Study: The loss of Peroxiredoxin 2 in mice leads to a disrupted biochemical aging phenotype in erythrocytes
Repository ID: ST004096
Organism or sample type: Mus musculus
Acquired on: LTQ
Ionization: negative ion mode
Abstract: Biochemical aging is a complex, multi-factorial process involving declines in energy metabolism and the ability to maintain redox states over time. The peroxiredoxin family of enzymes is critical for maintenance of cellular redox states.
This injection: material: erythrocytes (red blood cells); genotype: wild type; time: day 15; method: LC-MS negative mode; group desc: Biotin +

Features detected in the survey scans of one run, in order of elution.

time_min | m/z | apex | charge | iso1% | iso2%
6.02 | 366.5 | 8.4e3 | - | - | -
6.02 | 314.3 | 8.1e3 | - | - | -
6.02 | 355.7 | 5.0e3 | - | - | -
6.02 | 854.2 | 5.0e3 | - | - | -
6.02 | 593.7 | 4.7e3 | - | - | -
6.02 | 894.1 | 4.0e3 | - | - | -
6.02 | 675.7 | 3.4e3 | - | - | -
6.02 | 509.5 | 2.5e3 | - | - | -
6.02 | 396.6 | 1.2e4 | - | - | -
6.02 | 826.2 | 9.6e3 | - | - | -
6.02 | 141.2 | 8.9e3 | - | - | -
6.02 | 374.4 | 5.4e3 | - | - | -
6.02 | 895.1 | 5.0e3 | - | - | -
6.02 | 665.9 | 4.5e3 | - | - | -
6.02 | 263.2 | 4.4e3 | - | - | -
6.02 | 292.3 | 4.4e3 | - | - | -
6.02 | 503.3 | 2.9e3 | - | - | -
6.02 | 911.0 | 2.3e3 | - | - | -
6.03 | 840.2 | 1.2e4 | 1 | 65 | -
6.03 | 865.9 | 1.1e4 | - | - | -
6.03 | 456.6 | 6.8e3 | - | - | -
6.03 | 442.3 | 6.1e3 | - | - | -
6.03 | 428.4 | 6.0e3 | - | - | -
6.03 | 222.2 | 5.3e3 | - | - | -
6.03 | 695.7 | 5.0e3 | - | - | -
6.03 | 386.3 | 4.4e3 | - | - | -
6.03 | 795.3 | 4.3e3 | - | - | -
6.03 | 890.6 | 3.5e3 | - | - | -
6.03 | 738.5 | 3.4e3 | - | - | -
6.04 | 864.1 | 7.6e3 | - | - | -
6.04 | 849.2 | 5.4e3 | - | - | -
6.04 | 505.2 | 5.0e3 | - | - | -
6.04 | 321.8 | 4.4e3 | - | - | -
6.04 | 393.5 | 4.0e3 | - | - | -
6.04 | 904.0 | 3.4e3 | - | - | -
6.04 | 379.4 | 3.1e3 | - | - | -
6.04 | 132.2 | 9.2e3 | - | - | -
6.04 | 690.3 | 7.8e3 | - | - | -
6.04 | 788.9 | 7.7e3 | - | - | -
6.04 | 794.9 | 6.1e3 | - | - | -
6.04 | 324.5 | 5.2e3 | - | - | -
6.04 | 709.7 | 5.1e3 | - | - | -
6.04 | 422.5 | 4.5e3 | - | - | -
6.04 | 623.7 | 4.4e3 | - | - | -
6.04 | 349.3 | 4.4e3 | - | - | -
6.04 | 234.2 | 4.3e3 | - | - | -
6.04 | 290.3 | 4.2e3 | - | - | -
6.05 | 836.9 | 1.2e4 | - | - | -
6.05 | 398.7 | 1.2e4 | - | - | -
6.05 | 883.3 | 8.2e3 | - | - | -
6.05 | 750.4 | 7.8e3 | - | - | -
6.05 | 707.2 | 6.2e3 | - | - | -
6.05 | 375.2 | 5.7e3 | - | - | -
6.05 | 794.3 | 5.6e3 | - | - | -
6.05 | 830.4 | 5.2e3 | - | - | -
6.05 | 495.1 | 4.7e3 | - | - | -
6.05 | 867.7 | 4.5e3 | - | - | -
6.05 | 688.2 | 4.2e3 | - | - | -
6.05 | 696.7 | 2.5e3 | - | - | -
6.06 | 872.4 | 1.3e4 | - | - | -
6.06 | 871.4 | 8.0e3 | - | - | -
6.06 | 888.7 | 7.7e3 | - | - | -
6.06 | 305.3 | 6.0e3 | - | - | -
6.06 | 437.3 | 5.7e3 | - | - | -
6.06 | 776.6 | 5.1e3 | - | - | -
6.06 | 665.3 | 4.2e3 | - | - | -
6.06 | 724.6 | 3.7e3 | - | - | -
6.06 | 438.5 | 2.9e3 | - | - | -
6.06 | 288.3 | 2.5e3 | - | - | -
6.06 | 768.6 | 2.3e3 | - | - | -
6.06 | 155.2 | 1.2e4 | - | - | -
6.06 | 273.2 | 5.4e3 | - | - | -
6.06 | 493.3 | 5.3e3 | - | - | -
6.06 | 652.9 | 4.4e3 | - | - | -
6.06 | 482.7 | 4.3e3 | - | - | -
6.06 | 504.7 | 3.1e3 | - | - | -
6.07 | 879.2 | 7.6e3 | - | - | -
6.07 | 126.2 | 7.4e3 | - | - | -
6.07 | 341.3 | 6.3e3 | - | - | -
6.07 | 780.2 | 5.9e3 | - | - | -
6.07 | 452.4 | 5.9e3 | - | - | -
6.07 | 679.9 | 3.7e3 | - | - | -
6.08 | 659.6 | 1.1e4 | - | - | -
6.08 | 882.1 | 1.1e4 | - | - | -
6.08 | 888.1 | 9.1e3 | - | - | -
6.08 | 889.3 | 8.2e3 | - | - | -
6.08 | 453.4 | 6.9e3 | - | - | -
6.08 | 908.2 | 6.7e3 | - | - | -
6.08 | 342.2 | 5.9e3 | - | - | -
6.08 | 597.1 | 5.7e3 | - | - | -
6.08 | 581.5 | 5.5e3 | - | - | -
6.08 | 360.4 | 5.0e3 | - | - | -
6.08 | 690.7 | 4.7e3 | - | - | -
6.08 | 457.3 | 3.2e3 | - | - | -
6.09 | 734.6 | 6.6e3 | - | - | -
6.09 | 408.5 | 5.8e3 | - | - | -
6.09 | 751.6 | 5.8e3 | - | - | -
6.09 | 747.6 | 4.2e3 | - | - | -
6.09 | 308.5 | 3.3e3 | - | - | -
6.09 | 852.6 | 3.0e3 | - | - | -
6.09 | 371.3 | 6.8e3 | - | - | -
6.09 | 421.6 | 5.6e3 | - | - | -
6.09 | 667.6 | 5.6e3 | - | - | -
6.09 | 693.2 | 5.4e3 | - | - | -
6.09 | 272.3 | 4.8e3 | - | - | -
6.09 | 580.4 | 4.8e3 | - | - | -
6.09 | 842.4 | 4.0e3 | - | - | -
6.09 | 906.7 | 3.3e3 | - | - | -
6.10 | 257.3 | 1.2e4 | - | - | -
6.10 | 661.7 | 1.0e4 | - | - | -
6.10 | 680.9 | 9.1e3 | - | - | -
6.10 | 397.9 | 8.8e3 | - | - | -
6.10 | 694.4 | 7.7e3 | - | - | -
6.10 | 666.8 | 6.4e3 | - | - | -
6.10 | 583.5 | 5.6e3 | - | - | -
6.10 | 691.6 | 5.4e3 | - | - | -
6.10 | 356.3 | 5.4e3 | - | - | -
6.10 | 258.4 | 5.4e3 | - | - | -
6.10 | 809.0 | 5.3e3 | - | - | -
6.10 | 909.8 | 5.2e3 | - | - | -
6.10 | 566.8 | 3.7e3 | - | - | -
6.10 | 728.5 | 3.1e3 | - | - | -
6.10 | 337.4 | 2.9e3 | - | - | -
6.10 | 611.1 | 2.5e3 | - | - | -
6.11 | 352.5 | 1.3e4 | - | - | -
6.11 | 476.6 | 1.1e4 | - | - | -
6.11 | 354.5 | 1.0e4 | - | - | -
6.11 | 358.6 | 6.5e3 | - | - | -
6.11 | 424.5 | 5.6e3 | - | - | -
6.11 | 287.4 | 4.6e3 | - | - | -
6.11 | 338.7 | 4.4e3 | - | - | -
6.11 | 709.1 | 4.3e3 | - | - | -
6.11 | 907.9 | 4.0e3 | - | - | -
6.11 | 909.0 | 3.9e3 | - | - | -
6.11 | 864.4 | 3.9e3 | - | - | -
6.11 | 805.6 | 1.4e4 | - | - | -
6.11 | 662.7 | 1.4e4 | 1 | 67 | -
6.11 | 561.6 | 1.3e4 | - | - | -
6.11 | 210.1 | 9.8e3 | - | - | -
6.11 | 264.3 | 9.2e3 | - | - | -
6.11 | 732.6 | 6.1e3 | - | - | -
6.11 | 401.6 | 5.4e3 | - | - | -
6.11 | 733.9 | 5.3e3 | - | - | -
6.11 | 619.7 | 5.1e3 | - | - | -
6.11 | 689.8 | 4.6e3 | - | - | -
6.11 | 829.7 | 4.4e3 | - | - | -
6.11 | 665.8 | 4.1e3 | - | - | -
6.11 | 427.4 | 3.9e3 | - | - | -
6.11 | 699.8 | 3.3e3 | - | - | -
6.12 | 805.0 | 1.5e4 | - | - | -
6.12 | 645.7 | 9.8e3 | - | - | -
6.12 | 412.7 | 9.5e3 | - | - | -
6.12 | 693.9 | 8.2e3 | - | - | -
6.12 | 901.5 | 7.2e3 | 1 | 85 | -
6.12 | 867.1 | 6.8e3 | - | - | -
6.12 | 477.5 | 6.8e3 | - | - | -
6.12 | 392.6 | 5.2e3 | - | - | -
6.12 | 495.5 | 3.5e3 | - | - | -
6.13 | 708.9 | 9.9e3 | - | - | -
6.13 | 720.6 | 8.2e3 | - | - | -
6.13 | 695.1 | 7.5e3 | - | - | -
6.13 | 140.3 | 4.5e3 | - | - | -
6.13 | 611.8 | 3.6e3 | - | - | -
6.13 | 622.7 | 8.9e3 | - | - | -
6.13 | 142.2 | 8.1e3 | - | - | -
6.13 | 824.2 | 6.8e3 | - | - | -
6.13 | 374.7 | 6.6e3 | - | - | -
6.13 | 708.2 | 6.3e3 | - | - | -
6.13 | 595.9 | 5.6e3 | - | - | -
6.13 | 457.1 | 5.2e3 | - | - | -
6.13 | 389.1 | 4.7e3 | - | - | -
6.13 | 706.3 | 4.0e3 | - | - | -
6.13 | 321.5 | 3.8e3 | - | - | -
6.13 | 697.6 | 3.3e3 | - | - | -
6.13 | 916.1 | 3.3e3 | - | - | -
6.13 | 238.2 | 3.0e3 | - | - | -
6.13 | 713.6 | 2.3e3 | - | - | -
6.14 | 883.1 | 6.1e3 | - | - | -
6.14 | 775.6 | 5.5e3 | - | - | -
6.14 | 377.3 | 4.9e3 | - | - | -
6.14 | 767.5 | 4.8e3 | - | - | -
6.14 | 251.1 | 4.7e3 | - | - | -
6.14 | 429.2 | 4.7e3 | - | - | -
6.14 | 905.9 | 3.7e3 | - | - | -
6.14 | 850.4 | 3.6e3 | - | - | -
6.14 | 395.6 | 3.4e3 | - | - | -
6.14 | 595.2 | 2.9e3 | - | - | -
6.14 | 669.7 | 2.7e3 | - | - | -
6.14 | 508.5 | 2.7e3 | - | - | -
6.15 | 806.1 | 1.2e4 | - | - | -
6.15 | 621.6 | 7.5e3 | - | - | -
6.15 | 707.9 | 6.4e3 | - | - | -
6.15 | 878.6 | 6.3e3 | - | - | -
6.15 | 246.2 | 5.2e3 | - | - | -
6.15 | 724.6 | 5.1e3 | - | - | -
6.15 | 736.5 | 5.0e3 | - | - | -
6.15 | 449.4 | 4.7e3 | - | - | -
6.15 | 674.7 | 4.3e3 | - | - | -
6.15 | 247.2 | 4.2e3 | - | - | -
6.15 | 440.4 | 3.8e3 | - | - | -
6.15 | 432.5 | 3.6e3 | - | - | -
6.15 | 335.4 | 3.1e3 | - | - | -
6.15 | 435.1 | 2.6e3 | - | - | -
6.15 | 506.3 | 1.6e4 | - | - | -
6.15 | 381.4 | 1.1e4 | - | - | -
6.15 | 689.2 | 1.0e4 | - | - | -
6.15 | 420.5 | 9.6e3 | - | - | -
6.15 | 901.7 | 7.3e3 | - | - | -
6.15 | 250.3 | 7.2e3 | - | - | -
6.15 | 802.5 | 6.3e3 | 1 | 80 | -
6.15 | 709.6 | 5.4e3 | - | - | -
6.15 | 865.8 | 5.2e3 | - | - | -
6.15 | 350.7 | 5.1e3 | - | - | -
6.15 | 677.9 | 4.7e3 | - | - | -
6.15 | 778.7 | 4.4e3 | - | - | -
6.15 | 652.7 | 3.2e3 | - | - | -
6.15 | 492.2 | 2.8e3 | - | - | -
6.15 | 430.2 | 2.4e3 | - | - | -
6.16 | 354.8 | 1.2e4 | - | - | -
6.16 | 881.6 | 9.6e3 | - | - | -
6.16 | 664.3 | 9.2e3 | - | - | -
6.16 | 749.9 | 8.3e3 | - | - | -
6.16 | 276.3 | 7.5e3 | - | - | -
6.16 | 353.5 | 6.7e3 | - | - | -
6.16 | 679.0 | 6.6e3 | - | - | -
6.16 | 314.4 | 6.5e3 | - | - | -
6.16 | 702.9 | 4.3e3 | - | - | -
6.16 | 338.2 | 3.9e3 | - | - | -
6.16 | 478.4 | 3.8e3 | - | - | -
6.17 | 804.5 | 1.0e4 | - | - | -
6.17 | 843.6 | 6.8e3 | - | - | -
6.17 | 890.1 | 6.5e3 | - | - | -
6.17 | 392.2 | 6.4e3 | - | - | -
6.17 | 356.6 | 6.3e3 | - | - | -
6.17 | 376.4 | 5.7e3 | - | - | -
6.17 | 387.2 | 4.2e3 | - | - | -
6.17 | 631.3 | 3.0e3 | - | - | -
6.17 | 723.5 | 1.3e4 | - | - | -
6.17 | 879.7 | 1.2e4 | - | - | -
6.17 | 348.4 | 7.9e3 | - | - | -
6.17 | 357.0 | 7.7e3 | - | - | -
6.17 | 650.7 | 7.5e3 | - | - | -
6.17 | 413.4 | 6.9e3 | - | - | -
6.17 | 553.6 | 3.7e3 | - | - | -
6.17 | 290.2 | 3.5e3 | - | - | -
6.17 | 368.4 | 3.4e3 | - | - | -
6.17 | 500.4 | 2.7e3 | - | - | -
6.17 | 454.7 | 2.0e3 | - | - | -
6.18 | 329.6 | 1.3e4 | - | - | -
6.18 | 518.5 | 1.1e4 | - | - | -
6.18 | 506.7 | 1.0e4 | 1 | 44 | -
6.18 | 731.6 | 1.0e4 | - | - | -
6.18 | 849.1 | 9.6e3 | - | - | -
6.18 | 407.5 | 7.9e3 | - | - | -
6.18 | 693.5 | 7.8e3 | - | - | -
6.18 | 796.3 | 7.4e3 | - | - | -
6.18 | 411.4 | 6.3e3 | - | - | -
6.18 | 439.5 | 6.0e3 | - | - | -
6.18 | 374.3 | 5.4e3 | - | - | -
6.18 | 676.7 | 4.7e3 | - | - | -
6.18 | 217.2 | 4.5e3 | - | - | -
6.18 | 218.2 | 4.4e3 | - | - | -
6.18 | 549.2 | 4.0e3 | - | - | -
6.18 | 588.6 | 3.5e3 | - | - | -
6.18 | 900.0 | 3.2e3 | - | - | -
6.18 | 910.1 | 3.0e3 | - | - | -
6.18 | 489.7 | 2.4e3 | - | - | -
6.19 | 398.8 | 1.5e4 | - | - | -
6.19 | 382.5 | 7.7e3 | - | - | -
6.19 | 443.2 | 7.5e3 | - | - | -
6.19 | 706.8 | 6.2e3 | - | - | -
6.19 | 268.3 | 5.8e3 | - | - | -
6.19 | 912.0 | 4.0e3 | - | - | -
6.19 | 370.4 | 3.6e3 | - | - | -
6.19 | 896.4 | 3.1e3 | - | - | -
6.19 | 373.6 | 1.2e4 | - | - | -
6.19 | 459.1 | 8.1e3 | - | - | -
6.19 | 207.1 | 7.5e3 | - | - | -
6.19 | 774.5 | 7.4e3 | - | - | -
6.19 | 399.8 | 7.2e3 | - | - | -
6.19 | 691.9 | 5.6e3 | - | - | -
6.19 | 695.7 | 5.0e3 | - | - | -
6.19 | 490.8 | 5.0e3 | - | - | -
6.19 | 393.1 | 4.8e3 | - | - | -
6.19 | 369.5 | 4.4e3 | - | - | -
6.19 | 378.6 | 4.3e3 | - | - | -
6.19 | 508.7 | 3.9e3 | - | - | -
6.19 | 737.3 | 3.8e3 | - | - | -
6.19 | 482.4 | 3.8e3 | - | - | -
6.20 | 719.6 | 1.3e4 | - | - | -
6.20 | 803.6 | 7.7e3 | - | - | -
6.20 | 680.5 | 6.7e3 | - | - | -
6.20 | 710.3 | 6.3e3 | - | - | -
6.20 | 380.4 | 5.9e3 | - | - | -
6.20 | 375.4 | 5.3e3 | - | - | -
6.20 | 681.5 | 5.3e3 | - | - | -
6.20 | 824.3 | 5.2e3 | - | - | -
6.20 | 778.5 | 5.1e3 | - | - | -
6.20 | 552.8 | 4.8e3 | - | - | -
6.20 | 434.4 | 3.5e3 | - | - | -
6.20 | 704.9 | 3.2e3 | - | - | -
6.20 | 584.3 | 3.1e3 | - | - | -
6.20 | 554.7 | 2.7e3 | - | - | -
6.21 | 861.5 | 1.2e4 | - | - | -
6.21 | 887.1 | 1.2e4 | - | - | -
6.21 | 880.6 | 8.0e3 | - | - | -
6.21 | 592.7 | 6.5e3 | - | - | -
6.21 | 441.4 | 5.9e3 | - | - | -
6.21 | 451.7 | 5.7e3 | - | - | -
6.21 | 392.6 | 5.7e3 | - | - | -
6.21 | 638.0 | 5.4e3 | - | - | -
6.21 | 478.1 | 4.7e3 | - | - | -
6.21 | 704.2 | 4.6e3 | - | - | -
6.21 | 408.1 | 3.9e3 | - | - | -
6.21 | 780.6 | 3.4e3 | - | - | -
6.21 | 438.4 | 1.9e3 | - | - | -
6.21 | 884.3 | 1.4e4 | - | - | -
6.21 | 431.4 | 7.4e3 | - | - | -
6.21 | 888.5 | 6.7e3 | - | - | -
6.21 | 915.6 | 5.2e3 | - | - | -
6.21 | 274.3 | 4.6e3 | - | - | -
6.21 | 393.5 | 4.5e3 | - | - | -
6.21 | 633.7 | 3.7e3 | - | - | -
6.21 | 535.0 | 3.3e3 | - | - | -
6.21 | 412.3 | 3.1e3 | - | - | -
6.21 | 678.6 | 3.0e3 | - | - | -
6.21 | 919.3 | 2.7e3 | - | - | -
6.21 | 596.4 | 2.6e3 | - | - | -
6.21 | 740.6 | 2.5e3 | - | - | -
6.21 | 892.1 | 2.4e3 | - | - | -
6.22 | 372.6 | 1.2e4 | - | - | -
6.22 | 795.3 | 6.1e3 | - | - | -
6.22 | 461.5 | 5.8e3 | - | - | -
6.22 | 867.1 | 5.6e3 | - | - | -
6.22 | 304.3 | 4.8e3 | - | - | -
6.22 | 869.3 | 4.3e3 | - | - | -
6.22 | 395.5 | 4.1e3 | - | - | -
6.22 | 266.4 | 3.1e3 | - | - | -
6.22 | 905.5 | 3.1e3 | - | - | -
6.22 | 625.3 | 3.1e3 | - | - | -
6.22 | 657.1 | 1.9e3 | - | - | -
6.23 | 817.5 | 1.3e4 | - | - | -
6.23 | 477.5 | 6.1e3 | - | - | -
6.23 | 463.6 | 5.7e3 | - | - | -
6.23 | 341.4 | 5.5e3 | - | - | -
6.23 | 401.8 | 4.3e3 | - | - | -
6.23 | 610.8 | 3.3e3 | - | - | -
6.23 | 894.0 | 2.9e3 | - | - | -
6.23 | 651.7 | 2.7e3 | - | - | -
6.23 | 742.6 | 2.5e3 | - | - | -
6.24 | 870.2 | 1.4e4 | - | - | -
6.24 | 885.1 | 1.3e4 | - | - | -
6.24 | 464.4 | 9.0e3 | - | - | -
6.24 | 902.0 | 7.9e3 | - | - | -
6.24 | 474.7 | 5.8e3 | - | - | -
6.24 | 810.5 | 5.2e3 | - | - | -
6.24 | 453.4 | 4.4e3 | - | - | -
6.24 | 863.3 | 3.9e3 | - | - | -
6.24 | 361.5 | 3.6e3 | - | - | -
6.24 | 456.6 | 3.5e3 | - | - | -
6.24 | 890.3 | 3.4e3 | - | - | -
6.24 | 383.7 | 3.2e3 | - | - | -
6.24 | 457.7 | 2.5e3 | - | - | -
6.24 | 902.9 | 8.7e3 | 1 | 66 | -
6.24 | 836.9 | 5.3e3 | - | - | -
6.24 | 326.5 | 4.9e3 | - | - | -
6.24 | 674.7 | 3.9e3 | - | - | -
6.24 | 287.3 | 3.4e3 | - | - | -
6.24 | 520.4 | 3.2e3 | - | - | -
6.24 | 430.2 | 3.1e3 | - | - | -
6.24 | 571.6 | 2.5e3 | - | - | -
6.25 | 793.7 | 1.2e4 | - | - | -
6.25 | 396.9 | 6.1e3 | - | - | -
6.25 | 343.4 | 6.0e3 | - | - | -
6.25 | 849.5 | 3.9e3 | - | - | -
6.25 | 494.6 | 2.7e3 | - | - | -
6.25 | 554.4 | 2.6e3 | - | - | -
6.25 | 437.2 | 2.2e3 | - | - | -
6.26 | 328.8 | 1.3e4 | - | - | -
6.26 | 808.2 | 1.3e4 | 1 | 65 | -
6.26 | 505.5 | 6.6e3 | - | - | -
6.26 | 552.5 | 5.2e3 | - | - | -
6.26 | 867.9 | 4.7e3 | - | - | -
6.26 | 881.3 | 4.6e3 | - | - | -
6.26 | 693.0 | 4.4e3 | - | - | -
6.26 | 677.7 | 4.2e3 | - | - | -
6.26 | 842.2 | 4.0e3 | - | - | -
6.26 | 707.3 | 3.5e3 | 1 | 56 | -
6.26 | 664.7 | 3.5e3 | - | - | -
6.26 | 534.5 | 3.3e3 | - | - | -
6.26 | 349.4 | 2.4e3 | - | - | -
6.26 | 653.8 | 2.1e3 | - | - | -
6.26 | 960.8 | 2.1e3 | - | - | -
6.26 | 504.5 | 1.8e3 | - | - | -
6.26 | 794.3 | 1.3e4 | - | - | -
6.26 | 402.2 | 4.7e3 | - | - | -
6.26 | 366.5 | 4.6e3 | - | - | -
6.26 | 414.6 | 4.2e3 | - | - | -
6.26 | 433.2 | 3.5e3 | - | - | -
6.26 | 566.7 | 3.3e3 | - | - | -
